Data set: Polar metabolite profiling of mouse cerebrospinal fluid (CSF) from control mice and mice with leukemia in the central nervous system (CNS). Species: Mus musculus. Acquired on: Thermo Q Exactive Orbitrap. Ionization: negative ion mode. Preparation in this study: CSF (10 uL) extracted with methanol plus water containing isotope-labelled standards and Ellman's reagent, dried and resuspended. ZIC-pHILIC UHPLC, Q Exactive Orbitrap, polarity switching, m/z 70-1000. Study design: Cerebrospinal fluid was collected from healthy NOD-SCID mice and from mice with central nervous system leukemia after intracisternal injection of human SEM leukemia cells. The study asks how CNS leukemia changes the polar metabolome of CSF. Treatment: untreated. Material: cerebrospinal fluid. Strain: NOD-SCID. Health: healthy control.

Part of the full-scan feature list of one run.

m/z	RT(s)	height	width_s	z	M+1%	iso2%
135.037	663	3.1e6	19	-	-	-
352.041	663	6.4e5	11	-	-	-
295.010	663	5.1e5	11	-	-	-
306.083	663	4.9e5	10	-	-	-
422.993	665	2.5e6	30	-	-	-
536.959	665	6.2e5	10	-	-	-
438.983	665	4.4e6	13	-	-	-
378.037	665	2.7e6	35	-	-	-
261.025	665	2.2e6	11	-	-	-
534.970	665	2.0e6	14	1	23	-
207.004	665	1.8e6	10	-	-	-
103.004	665	1.4e6	25	-	-	-
89.006	665	1.2e6	13	-	-	-
422.985	665	1.0e6	22	-	-	-
527.070	665	9.1e5	16	1	11	-
437.006	665	8.9e5	13	1	34	-
422.786	665	6.7e5	8	-	-	-
160.937	665	6.2e5	45	-	-	-
357.047	665	6.1e5	10	-	-	-
206.935	665	5.7e5	8	-	-	-
291.053	665	4.6e5	5	-	-	-
438.023	666	7.3e5	14	-	-	-
647.007	667	3.4e6	13	-	-	-
380.036	667	1.5e6	31	-	-	-
359.063	667	5.9e5	10	-	-	-
305.063	667	5.2e5	5	-	-	-
365.073	667	4.7e5	22	-	-	-
459.000	667	4.1e5	13	-	-	-
86.001	667	4.1e5	8	-	-	-
307.048	668	3.4e6	22	-	-	-
135.072	668	2.6e6	21	-	-	-
135.038	668	1.8e6	19	-	-	-
171.030	668	1.8e6	24	-	-	-
274.029	668	1.3e6	16	-	-	-
279.036	668	1.3e6	13	-	-	-
648.009	668	1.0e6	11	-	-	-
439.986	668	8.7e5	11	-	-	-
452.983	668	8.4e5	6	-	-	-
215.020	668	7.2e5	24	-	-	-
616.996	668	6.7e5	14	-	-	-
207.094	668	6.1e5	14	-	-	-
417.041	668	6.1e5	12	-	-	-
312.094	668	5.1e5	10	-	-	-
423.254	668	5.1e5	13	-	-	-
307.067	668	4.8e5	6	-	-	-
497.060	668	4.7e5	14	-	-	-
427.031	668	4.1e5	10	-	-	-
164.057	670	1.6e6	16	-	-	-
135.057	670	1.4e6	5	-	-	-
281.052	670	1.2e6	18	-	-	-
422.056	670	8.6e5	11	-	-	-
295.067	670	8.2e5	26	-	-	-
208.046	670	7.2e5	6	-	-	-
423.070	670	5.8e5	25	-	-	-
86.025	670	5.3e5	77	-	-	-
272.041	670	5.2e5	7	-	-	-
351.057	670	4.1e5	5	-	-	-
437.019	671	4.4e6	22	-	-	-
197.009	671	2.2e6	19	-	-	-
134.989	671	2.0e6	6	-	-	-
228.997	671	1.7e6	35	-	-	-
363.069	671	1.2e6	20	-	-	-
157.012	671	1.1e6	35	-	-	-
306.052	671	7.0e5	18	-	-	-
253.036	671	5.4e5	6	-	-	-
228.984	671	5.4e5	4	-	-	-
118.015	671	4.5e5	11	-	-	-
148.062	673	7.7e5	356	-	-	-
105.758	673	7.5e5	30	-	-	-
135.046	673	7.0e5	14	-	-	-
135.013	673	6.0e5	8	-	-	-
362.084	673	5.6e5	8	-	-	-
394.044	673	5.2e5	19	-	-	-
135.025	675	4.5e6	13	-	-	-
104.035	675	3.0e6	14	-	-	-
176.020	675	2.6e6	13	-	-	-
229.036	675	1.2e6	14	-	-	-
255.015	675	1.0e6	11	-	-	-
315.036	675	1.0e6	13	-	-	-
333.047	675	4.6e5	19	-	-	-
271.046	675	4.5e5	18	-	-	-
147.056	676	4.9e5	6	-	-	-
357.970	676	4.2e5	15	-	-	-
289.116	677	4.4e5	8	-	-	-
309.047	678	3.4e6	16	-	-	-
279.053	678	2.4e6	32	-	-	-
423.000	678	1.5e6	25	-	-	-
350.042	678	1.4e6	33	-	-	-
325.021	678	9.0e5	3	-	-	-
291.084	678	6.9e5	19	-	-	-
332.063	678	6.8e5	20	-	-	-
278.057	678	6.5e5	6	-	-	-
257.030	678	5.1e5	7	-	-	-
437.095	678	4.9e5	25	-	-	-
392.028	678	4.2e5	11	-	-	-
161.026	679	7.4e5	45	-	-	-
265.057	679	6.9e5	7	-	-	-
310.989	679	6.9e5	11	-	-	-
543.095	679	6.4e5	11	1	38	-
395.084	679	5.8e5	18	-	-	-
213.982	679	5.2e5	8	-	-	-
278.052	679	5.1e5	6	-	-	-
154.996	679	4.8e5	6	-	-	-
261.062	679	4.3e5	6	-	-	-
310.050	679	4.2e5	10	-	-	-
335.073	681	3.6e6	13	-	-	-
395.969	681	2.2e6	3	-	-	-
305.052	681	1.7e6	20	-	-	-
465.034	681	1.6e6	12	-	-	-
396.961	681	1.1e6	3	-	-	-
602.988	681	7.0e5	5	-	-	-
464.037	681	5.6e5	8	-	-	-
422.794	681	3.9e5	8	-	-	-
483.044	682	6.9e5	11	-	-	-
99.009	683	3.9e6	145	-	-	-
249.025	683	3.3e6	13	1	8	-
118.998	683	2.2e6	5	-	-	-
261.949	683	2.1e6	14	1	11	-
267.036	683	1.7e6	14	-	-	-
338.967	683	4.4e5	18	-	-	-
363.058	683	4.0e5	26	-	-	-
182.010	684	1.6e6	26	-	-	-
185.009	684	6.4e5	16	-	-	-
204.999	684	4.3e5	13	-	-	-
303.084	684	4.0e5	14	-	-	-
221.030	686	1.7e6	14	-	-	-
317.016	686	1.5e6	14	1	12	-
184.986	686	1.0e6	16	-	-	-
259.023	686	7.0e5	11	-	-	-
83.014	686	6.9e5	42	-	-	-
239.004	686	6.6e5	18	-	-	-
135.047	686	5.0e5	8	-	-	-
201.052	686	5.0e5	16	-	-	-
193.036	686	4.8e5	11	-	-	-
329.052	686	4.7e5	5	-	-	-
164.035	686	4.3e5	16	-	-	-
156.030	686	4.3e5	32	-	-	-
112.040	686	4.1e5	22	-	-	-
341.073	687	3.9e6	11	-	-	-
135.025	687	2.6e6	13	-	-	-
130.051	687	6.3e5	38	-	-	-
205.036	687	5.5e5	10	-	-	-
261.966	687	4.2e5	18	-	-	-
177.041	687	3.9e5	24	-	-	-
375.058	689	7.5e5	21	-	-	-
134.988	689	9.1e5	13	-	-	-
557.082	689	4.6e5	11	-	-	-
179.046	689	4.0e5	24	-	-	-
357.047	690	6.2e5	13	-	-	-
342.076	690	5.5e5	14	-	-	-
422.039	691	2.4e6	18	-	-	-
134.046	691	1.6e6	16	-	-	-
201.004	691	1.4e6	18	-	-	-
245.031	691	8.6e5	23	-	-	-
197.977	691	7.8e5	14	-	-	-
360.058	691	7.4e5	13	1	7	-
135.042	691	4.2e5	13	-	-	-
299.041	691	4.1e5	19	-	-	-
297.883	691	3.9e5	6	-	-	-
206.031	692	2.2e6	13	-	-	-
421.043	692	9.5e5	22	-	-	-
366.069	692	7.8e5	21	-	-	-
118.994	692	6.7e5	10	-	-	-
201.041	692	6.4e5	21	-	-	-
219.032	692	5.6e5	16	-	-	-
262.057	692	5.4e5	10	-	-	-
335.028	692	4.2e5	8	-	-	-
162.041	692	4.0e5	22	-	-	-
292.068	694	7.9e5	37	-	-	-
119.035	694	4.7e5	35	-	-	-
248.995	694	4.0e5	8	-	-	-
337.011	695	1.9e6	13	1	16	-
245.994	695	4.5e6	10	-	-	-
135.025	695	1.9e6	16	-	-	-
72.993	695	1.9e6	14	-	-	-
204.051	695	1.8e6	16	-	-	-
368.977	695	1.2e6	13	-	-	-
280.961	695	8.7e5	11	-	-	-
295.885	695	4.3e5	16	-	-	-
114.020	695	4.0e5	106	-	-	-
214.017	695	3.9e5	27	-	-	-
291.017	697	1.6e6	13	1	12	-
149.009	697	4.5e6	13	-	-	-
263.022	697	3.4e6	13	-	-	-
219.015	697	2.3e6	14	-	-	-
277.001	697	9.8e5	9	-	-	-
262.025	697	8.4e5	13	-	-	-
203.001	697	7.7e5	10	-	-	-
364.021	697	5.0e5	11	-	-	-
336.077	697	4.5e5	10	-	-	-
234.062	699	4.8e6	11	1	12	-
335.073	699	3.7e6	11	-	-	-
365.018	699	1.9e6	13	1	10	-
257.982	699	1.6e6	4	-	-	-
304.000	699	8.5e5	15	-	-	-
316.012	699	8.3e5	8	-	-	-
339.057	699	7.5e5	18	-	-	-
319.012	699	6.7e5	12	-	-	-
350.976	699	6.5e5	3	-	-	-
118.994	699	5.3e5	8	-	-	-
264.073	699	4.6e5	14	-	-	-
306.986	700	2.6e6	5	1	13	9
404.029	700	2.2e6	20	1	15	-
135.036	700	1.1e6	21	-	-	-
403.033	700	7.0e5	18	-	-	-
290.020	700	5.5e5	13	-	-	-
295.031	700	4.0e5	7	-	-	-
273.025	702	1.8e6	11	-	-	-
135.056	702	1.5e6	215	-	-	-
197.978	702	7.5e5	21	-	-	-
265.057	702	6.4e5	11	-	-	-
197.979	702	6.0e5	10	-	-	-
306.047	702	5.4e5	17	-	-	-
163.061	702	4.9e5	37	-	-	-
151.994	702	4.2e5	30	-	-	-
134.988	702	3.9e5	14	-	-	-
153.990	702	3.9e5	16	-	-	-
395.028	703	2.1e6	30	1	11	-
336.026	703	2.1e6	8	-	-	-
343.031	703	7.9e5	15	-	-	-
440.999	703	6.2e5	8	1	12	-
394.032	703	5.3e5	12	-	-	-
300.037	703	5.0e5	11	-	-	-
235.046	703	4.9e5	13	-	-	-
460.901	703	4.6e5	29	-	-	-
166.054	703	4.3e5	29	-	-	-
303.036	705	3.4e6	11	1	15	-
297.026	705	4.5e5	11	-	-	-
313.004	705	3.3e6	13	-	-	-
127.999	705	1.7e6	69	-	-	-
179.020	705	1.5e6	16	-	-	-
417.053	705	1.0e6	8	1	16	-
458.903	705	8.8e5	34	-	-	-
144.030	705	7.0e5	27	-	-	-
168.981	705	5.8e5	10	-	-	-
485.060	705	5.3e5	10	-	-	-
439.035	705	4.9e5	10	-	-	-
367.052	705	4.3e5	10	-	-	-
157.015	705	4.1e5	16	-	-	-
263.041	706	1.6e6	19	-	-	-
312.008	706	9.4e5	10	-	-	-
405.048	706	4.1e5	12	-	-	-
167.045	707	1.8e6	10	-	-	-
267.036	707	1.8e6	12	-	-	-
406.044	707	1.8e6	11	-	-	-
362.085	707	1.4e6	14	1	15	-
379.089	707	8.4e5	22	-	-	-
130.999	707	7.4e5	18	-	-	-
165.031	707	4.8e5	8	-	-	-
237.025	707	4.7e5	12	-	-	-
381.079	707	4.2e5	14	-	-	-
441.051	708	1.0e6	10	1	14	-
367.033	708	7.1e5	10	-	-	-
187.025	708	4.1e6	14	-	-	-
397.044	708	2.5e6	8	1	10	-
424.055	708	1.5e6	13	-	-	-
211.035	708	1.5e6	13	-	-	-
409.044	708	1.5e6	10	1	13	-
497.060	708	1.2e6	8	-	-	-
337.041	708	1.2e6	12	-	-	-
377.014	708	1.1e6	9	1	12	-
170.010	708	9.1e5	51	-	-	-
383.064	708	9.0e5	8	-	-	-
380.053	708	8.6e5	10	-	-	-
396.048	708	7.4e5	8	-	-	-
365.055	708	4.5e5	8	-	-	-
233.030	708	4.4e5	12	-	-	-
271.010	708	4.4e5	16	-	-	-
301.057	708	4.4e5	21	-	-	-
481.065	709	6.9e5	7	-	-	-
336.058	710	2.5e6	22	-	-	-
443.014	710	1.5e6	10	-	-	-
403.053	710	1.1e6	16	-	-	-
188.020	710	1.1e6	35	-	-	-
280.039	710	6.1e5	10	1	9	-
215.056	710	4.1e5	16	-	-	-
350.976	711	4.3e6	4	-	-	-
263.022	711	4.2e6	11	1	11	-
351.038	711	4.0e6	3	-	-	-
393.012	711	3.5e6	4	-	-	-
364.992	711	3.3e6	3	-	-	-
304.000	711	3.3e6	13	-	-	-
381.049	711	3.2e6	11	-	-	-
379.033	711	3.0e6	3	-	-	-
422.027	711	2.9e6	3	-	-	-
110.991	711	2.2e6	6	-	-	-
335.007	711	2.0e6	3	-	-	-
122.991	711	1.7e6	6	-	-	-
321.028	711	1.5e6	4	-	-	-
353.054	711	1.3e6	6	-	-	-
262.025	711	1.2e6	10	-	-	-
232.015	711	1.2e6	12	-	-	-
146.018	711	1.0e6	30	-	-	-
352.972	711	9.1e5	5	-	-	-
378.037	711	8.2e5	4	-	-	-
229.959	711	7.4e5	3	-	-	-
416.945	711	7.0e5	16	-	-	-
426.937	711	5.2e5	5	-	-	-
241.036	711	4.6e5	3	-	-	-
156.996	711	4.1e5	19	-	-	-
135.986	711	4.0e5	30	-	-	-
260.010	711	3.9e5	17	-	-	-
322.972	713	4.2e6	13	-	-	-
90.992	713	2.3e6	18	-	-	-
364.053	713	1.9e6	16	-	-	-
245.011	713	1.7e6	14	1	9	-
166.975	713	1.6e6	13	-	-	-
418.960	713	1.5e6	14	1	17	4
235.027	713	1.3e6	16	-	-	-
410.991	713	7.4e5	9	1	24	7
158.010	713	6.9e5	18	-	-	-
114.984	713	4.7e5	11	-	-	-
392.977	713	4.1e5	10	-	-	-
132.995	715	3.8e6	11	-	-	-
128.968	715	2.4e6	11	-	-	-
200.953	715	1.4e6	13	-	-	-
261.006	715	1.4e6	17	-	-	-
340.982	715	1.3e6	14	-	-	-
338.967	715	9.9e5	15	-	-	-
361.023	715	8.4e5	11	-	-	-
200.965	715	6.9e5	13	-	-	-
149.954	715	6.6e5	13	-	-	-
161.026	715	6.4e5	14	-	-	-
244.015	715	6.1e5	8	-	-	-
202.942	715	5.4e5	13	-	-	-
305.063	715	5.4e5	11	-	-	-
276.005	715	4.6e5	13	-	-	-
173.026	715	4.5e5	16	-	-	-
144.945	715	4.5e5	8	-	-	-
323.974	715	4.3e5	8	1	14	-
290.948	716	3.0e6	10	1	12	12
204.980	716	3.6e6	10	-	-	-
221.939	716	2.4e6	11	-	-	-
335.063	716	2.4e6	17	-	-	-
300.914	716	2.0e6	11	-	-	-
203.984	716	1.0e6	10	-	-	-
154.947	716	9.9e5	11	-	-	-
205.036	716	9.0e5	13	-	-	-
110.970	716	8.7e5	16	-	-	-
131.999	716	8.0e5	13	-	-	-
301.021	716	7.9e5	11	1	5	34
150.952	716	6.5e5	10	-	-	-
306.926	716	4.7e5	8	-	-	-
299.917	717	2.9e6	11	1	27	-
226.932	717	1.3e6	11	-	-	-
296.026	717	8.5e5	14	-	-	-
278.016	718	2.0e6	14	-	-	-
376.895	718	1.2e6	10	-	-	-
242.031	718	1.1e6	14	-	-	-
323.007	718	6.7e5	11	-	-	-
197.995	718	5.8e5	19	-	-	-
112.052	718	4.5e5	53	-	-	-
105.023	718	4.1e5	8	-	-	-
138.971	719	3.7e6	5	-	-	-
88.991	719	2.0e6	11	-	-	-
98.967	719	2.0e6	32	-	-	-
277.001	719	1.8e6	17	-	-	-
210.972	719	1.3e6	13	-	-	-
617.155	719	6.5e5	10	-	-	-
88.965	719	5.8e5	14	-	-	-
288.950	719	4.7e5	13	-	-	-
304.012	721	9.9e5	13	1	22	-
289.001	721	7.7e5	19	-	-	-
286.002	721	6.9e5	15	-	-	-
403.033	721	5.2e5	14	-	-	-
88.991	721	1.4e6	10	-	-	-
269.015	721	8.5e5	19	-	-	-
425.094	721	6.4e5	7	-	-	-
246.062	721	6.1e5	16	-	-	-
185.009	721	6.0e5	16	-	-	-
88.992	721	5.2e5	8	-	-	-
163.061	721	4.5e5	185	-	-	-
261.062	721	4.2e5	14	-	-	-
285.025	723	6.0e5	14	-	-	-
335.007	724	2.8e6	3	-	-	-
351.038	724	2.7e6	41	-	-	-
424.042	724	2.6e6	3	-	-	-
364.992	724	2.4e6	3	-	-	-
379.034	724	2.1e6	3	1	11	-
492.932	724	1.3e6	3	-	-	-
350.976	724	1.2e6	3	-	-	-
350.042	724	6.5e5	8	-	-	-
353.054	724	5.5e5	3	-	-	-
321.028	724	5.4e5	5	-	-	-
378.037	724	5.3e5	3	-	-	-
204.999	724	1.4e6	18	-	-	-
349.078	724	5.6e5	32	-	-	-
153.990	724	5.2e5	16	-	-	-
82.030	724	5.1e5	76	-	-	-
272.919	724	4.0e5	8	-	-	-
140.967	726	1.0e6	11	-	-	-
219.015	726	8.8e5	16	-	-	-
276.036	727	4.4e6	15	1	11	-
306.999	727	7.3e5	10	-	-	-
243.051	727	5.4e5	27	-	-	-
236.938	727	5.4e5	6	-	-	-
98.956	729	1.9e6	11	-	-	-
118.942	729	7.5e5	15	-	-	-
203.020	729	7.2e5	24	-	-	-
125.002	729	5.9e5	48	-	-	-
